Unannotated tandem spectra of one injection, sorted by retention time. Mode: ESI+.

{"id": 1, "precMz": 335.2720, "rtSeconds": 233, "msms": [[333.2025, 1.00], [333.1500, 0.20], [328.2067, 0.16], [305.1834, 0.13], [286.1360, 0.14], [267.1719, 0.15], [258.9799, 0.20], [257.9730, 0.19], [256.9629, 0.16], [251.1235, 0.12], [247.1249, 0.13], [229.1170, 0.13], [207.0930, 0.13], [205.1245, 0.13], [197.9740, 0.14], [181.1009, 0.13], [179.9613, 0.23], [177.1563, 0.12], [162.1745, 0.18], [161.0562, 0.12], [147.0835, 0.17], [143.9292, 0.16]]}

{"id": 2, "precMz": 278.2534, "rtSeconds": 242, "msms": [[263.0987, 0.69], [251.0542, 0.61], [241.1116, 1.00], [237.1141, 0.76], [222.1165, 0.65], [221.0856, 0.65], [217.1910, 0.68], [217.1236, 0.66], [214.9911, 0.84], [208.0364, 0.69], [203.0986, 0.61], [202.0748, 0.76], [192.8830, 0.74], [185.1269, 0.74], [176.0007, 0.61], [171.1165, 0.63], [167.0589, 0.66], [164.1089, 0.69], [161.1371, 0.77], [143.1067, 0.66], [134.0671, 0.84], [133.0918, 0.61]]}

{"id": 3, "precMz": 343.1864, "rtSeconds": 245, "msms": [[305.2360, 0.98], [303.1188, 0.91], [301.1574, 0.88], [300.1702, 0.79], [299.1657, 0.74], [289.1302, 0.74], [279.1806, 0.95], [279.0809, 0.79], [262.9862, 0.77], [256.0773, 0.95], [251.1208, 0.84], [240.2258, 0.70], [239.1044, 0.70], [238.9475, 0.77], [237.0869, 1.00], [225.1226, 0.81], [210.1085, 0.75], [197.0877, 0.86], [184.0673, 0.90], [164.2086, 0.97], [105.0331, 0.77], [93.0716, 0.72]]}

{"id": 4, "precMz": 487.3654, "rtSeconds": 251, "msms": [[485.2730, 0.69], [484.2827, 0.74], [471.2425, 0.58], [459.2489, 0.53], [445.0184, 0.70], [439.7361, 0.57], [432.7241, 0.55], [414.6601, 0.69], [388.7099, 0.71], [375.2913, 0.58], [367.1359, 0.54], [361.1472, 0.53], [350.2292, 0.60], [334.0884, 0.66], [315.1478, 0.61], [267.1008, 0.58], [233.0836, 1.00], [229.0421, 0.53], [219.1078, 0.55], [217.1930, 0.65], [173.0067, 0.87], [120.8495, 0.66]]}

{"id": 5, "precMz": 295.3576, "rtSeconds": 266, "msms": [[293.2492, 0.66], [293.2115, 0.44], [291.0484, 0.38], [277.1225, 0.36], [239.2580, 0.41], [234.1998, 0.46], [229.1654, 0.46], [219.0968, 0.56], [212.2397, 0.43], [209.1114, 0.34], [185.1405, 0.57], [168.1694, 0.60], [168.1127, 0.47], [160.1565, 0.37], [160.1326, 1.00], [141.1258, 0.34], [140.1040, 0.36], [124.1112, 0.38], [114.9827, 0.37], [107.0475, 0.37], [95.0867, 0.38], [91.0532, 0.35]]}

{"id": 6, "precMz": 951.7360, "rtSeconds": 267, "msms": [[949.5492, 0.09], [874.4764, 0.08], [847.1224, 0.07], [845.0212, 0.09], [711.1772, 0.10], [692.7391, 0.07], [625.3787, 0.09], [537.1635, 0.11], [531.3585, 0.07], [489.3230, 0.07], [489.2831, 0.08], [488.2899, 0.27], [487.2863, 1.00], [468.6660, 0.09], [452.1836, 0.07], [437.0647, 0.09], [344.1349, 0.07], [331.1555, 0.07], [304.1588, 0.07], [237.1418, 0.08], [226.9565, 0.07], [212.2049, 0.10]]}

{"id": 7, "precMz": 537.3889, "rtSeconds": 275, "msms": [[535.1868, 0.73], [525.7539, 0.73], [512.4148, 0.76], [502.5966, 0.77], [493.0899, 0.65], [489.4861, 0.66], [444.4600, 1.00], [428.8082, 0.76], [408.8207, 0.73], [401.2271, 0.73], [398.0048, 0.65], [397.1238, 0.73], [380.1956, 0.66], [360.1152, 0.71], [353.0616, 0.79], [321.1358, 0.65], [308.9779, 0.76], [300.7464, 0.76], [169.0947, 0.85], [160.9175, 0.65], [156.1368, 0.85], [145.0992, 0.66]]}

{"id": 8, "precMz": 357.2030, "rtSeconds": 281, "msms": [[355.2855, 0.29], [355.2077, 0.30], [348.0428, 0.32], [339.1871, 0.30], [336.2635, 0.29], [327.1121, 0.31], [314.1874, 0.55], [313.1859, 0.40], [305.9178, 0.28], [282.9038, 0.33], [281.1731, 1.00], [279.1473, 0.28], [277.1692, 0.28], [277.1351, 0.58], [271.1097, 0.39], [263.2411, 0.35], [254.1066, 0.38], [235.2305, 0.32], [217.0770, 0.29], [183.8001, 0.31], [171.9612, 0.32], [157.1032, 0.29]]}

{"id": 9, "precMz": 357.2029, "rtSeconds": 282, "msms": [[354.2220, 0.50], [351.1369, 0.50], [319.1705, 0.44], [315.1755, 0.73], [314.1881, 1.00], [313.7328, 0.44], [313.1785, 0.70], [299.1061, 0.44], [281.0972, 0.49], [270.8936, 0.43], [253.0071, 0.44], [240.1148, 0.59], [235.9698, 0.48], [213.0583, 0.43], [201.1229, 0.44], [197.0262, 0.44], [182.0372, 0.48], [177.1661, 0.45], [172.9963, 0.43], [109.0978, 0.46], [105.0719, 0.50], [45.0256, 0.50]]}

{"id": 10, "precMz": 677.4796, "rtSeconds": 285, "msms": [[674.3685, 0.24], [674.3268, 0.24], [638.2549, 0.24], [617.1451, 0.24], [614.7892, 0.25], [595.2559, 0.25], [585.8232, 0.26], [579.0991, 0.24], [530.1989, 0.25], [517.3370, 0.26], [516.3287, 0.40], [515.3177, 1.00], [485.1678, 0.24], [379.2534, 0.24], [377.2601, 0.26], [347.1263, 0.24], [336.1905, 0.32], [333.2995, 0.25], [266.1422, 0.28], [227.1246, 0.24], [165.0512, 0.25], [45.0002, 0.28]]}

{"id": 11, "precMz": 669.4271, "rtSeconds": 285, "msms": [[667.3357, 0.10], [639.2307, 0.07], [629.8763, 0.08], [595.3992, 0.07], [584.2636, 0.07], [526.2517, 0.08], [461.2769, 0.08], [427.3344, 0.08], [427.2315, 0.09], [404.2622, 0.07], [383.2519, 0.07], [371.1775, 0.06], [358.1483, 0.25], [357.1467, 1.00], [331.2800, 0.07], [299.1783, 0.07], [285.2406, 0.07], [251.1617, 0.07], [248.1838, 0.08], [172.0787, 0.08], [127.0752, 0.09], [114.0606, 0.07]]}

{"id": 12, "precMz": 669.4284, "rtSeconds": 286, "msms": [[614.2951, 0.07], [613.2449, 0.06], [603.2668, 0.08], [535.2049, 0.06], [507.1529, 0.07], [506.0912, 0.08], [501.9763, 0.06], [497.7361, 0.06], [458.1999, 0.06], [375.1675, 0.06], [367.1774, 0.08], [359.1537, 0.07], [358.1437, 0.40], [357.1443, 1.00], [355.1060, 0.06], [315.9959, 0.07], [313.1897, 0.06], [305.1800, 0.06], [297.9915, 0.06], [285.2447, 0.08], [137.1306, 0.05], [135.1199, 0.06]]}

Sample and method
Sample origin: Cyanobacteria
MS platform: maXis
Preparation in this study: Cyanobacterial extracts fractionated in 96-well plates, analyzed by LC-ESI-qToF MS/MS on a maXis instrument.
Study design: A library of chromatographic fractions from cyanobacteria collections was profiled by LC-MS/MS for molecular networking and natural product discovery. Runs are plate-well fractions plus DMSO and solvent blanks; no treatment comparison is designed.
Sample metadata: method: LC-ESI-qToF MS/MS, maXis
Data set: Cyanobacteria
Accession: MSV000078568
